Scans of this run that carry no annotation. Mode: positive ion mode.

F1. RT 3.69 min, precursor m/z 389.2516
> 97.9958,"5"
> 264.9062,"4"
> 268.2258,"5"
> 287.8915,"7"
> 299.2567,"5"
> 311.1686,"4"
> 322.9371,"4"
> 328.9520,"5"
> 329.2122,"5"
> 351.1407,"4"
> 387.2346,"12"
> 389.2496,"100"

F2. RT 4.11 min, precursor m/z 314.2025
> 105.0314,"29"
> 141.0577,"39"
> 151.1046,"25"
> 182.0023,"31"
> 197.0394,"37"
> 198.0527,"30"
> 200.0390,"32"
> 229.0607,"29"
> 271.1492,"100"
> 272.1417,"21"
> 292.8972,"32"
> 314.1988,"81"

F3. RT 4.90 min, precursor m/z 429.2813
> 154.0444,"3"
> 192.9487,"3"
> 209.0526,"3"
> 279.1532,"3"
> 334.1845,"3"
> 340.7989,"3"
> 363.3011,"3"
> 387.2344,"15"
> 388.2363,"4"
> 389.2436,"2"
> 429.2824,"100"

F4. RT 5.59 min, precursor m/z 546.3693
> 188.1000,"3"
> 217.0727,"3"
> 245.2289,"3"
> 261.0277,"4"
> 411.2347,"4"
> 503.2807,"6"
> 503.3207,"21"
> 504.3211,"5"
> 505.3404,"2"
> 544.7723,"4"
> 546.3682,"100"

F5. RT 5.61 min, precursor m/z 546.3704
> 221.1016,"4"
> 223.0510,"4"
> 360.1689,"4"
> 370.9899,"5"
> 385.2357,"4"
> 389.0168,"5"
> 407.1137,"4"
> 503.3185,"10"
> 504.3249,"5"
> 546.3699,"100"

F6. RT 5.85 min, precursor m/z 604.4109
> 125.0986,"8"
> 153.0771,"8"
> 158.9873,"9"
> 204.9698,"8"
> 376.0280,"8"
> 561.3653,"17"
> 562.3600,"6"
> 604.4084,"100"

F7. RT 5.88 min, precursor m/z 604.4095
> 133.9818,"3"
> 184.0762,"3"
> 298.9365,"4"
> 331.2315,"4"
> 377.8916,"3"
> 497.2249,"3"
> 501.2964,"5"
> 561.3254,"4"
> 561.3578,"15"
> 562.3521,"5"
> 604.4096,"100"

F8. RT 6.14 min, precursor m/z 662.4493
> 115.9592,"5"
> 331.2168,"4"
> 435.3648,"4"
> 619.4055,"6"
> 620.3823,"3"
> 662.4510,"100"

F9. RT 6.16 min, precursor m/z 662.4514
> 133.0892,"3"
> 139.0684,"3"
> 140.0800,"3"
> 305.1105,"3"
> 390.2118,"4"
> 422.8656,"3"
> 487.3099,"2"
> 619.3922,"4"
> 620.4007,"2"
> 622.8828,"2"
> 662.4520,"100"

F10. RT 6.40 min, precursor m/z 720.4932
> 175.0947,"3"
> 304.0854,"3"
> 356.9262,"3"
> 361.0034,"3"
> 663.2935,"4"
> 677.4141,"2"
> 679.6049,"4"
> 720.4964,"100"

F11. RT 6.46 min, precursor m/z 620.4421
> 270.9889,"1"
> 274.9353,"1"
> 287.9496,"2"
> 289.9425,"1"
> 311.9471,"3"
> 329.9563,"2"
> 331.9583,"2"
> 333.9503,"1"
> 351.9615,"2"
> 352.0314,"2"
> 352.9438,"1"
> 373.9588,"2"
> 393.9723,"4"
> 395.9673,"2"
> 413.9763,"3"
> 415.9673,"2"
> 416.9621,"1"
> 455.9843,"4"
> 457.9857,"3"
> 475.9972,"3"
> 477.9895,"5"
> 478.9852,"2"
> 540.0051,"19"
> 541.0068,"2"
> 558.0143,"7"
> 559.0270,"1"
> 618.9075,"2"
> 620.4424,"100"

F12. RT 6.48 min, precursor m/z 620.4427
> 269.9383,"1"
> 289.9389,"2"
> 311.9463,"1"
> 331.9523,"2"
> 393.9710,"3"
> 413.9732,"3"
> 415.9700,"2"
> 455.9868,"2"
> 457.9887,"2"
> 475.9945,"3"
> 477.9844,"4"
> 540.0042,"15"
> 541.0037,"2"
> 558.0167,"6"
> 620.4416,"100"

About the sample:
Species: Homo sapiens
Acquired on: maXis
Side: Right
Time: clinic visit
Clinical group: transplant recipients, chronic illness
Material: axilla skin swab
Method: reverse phase C18, ESI positive, maXis Impact HD
Extract: methanol 100%
Treatment: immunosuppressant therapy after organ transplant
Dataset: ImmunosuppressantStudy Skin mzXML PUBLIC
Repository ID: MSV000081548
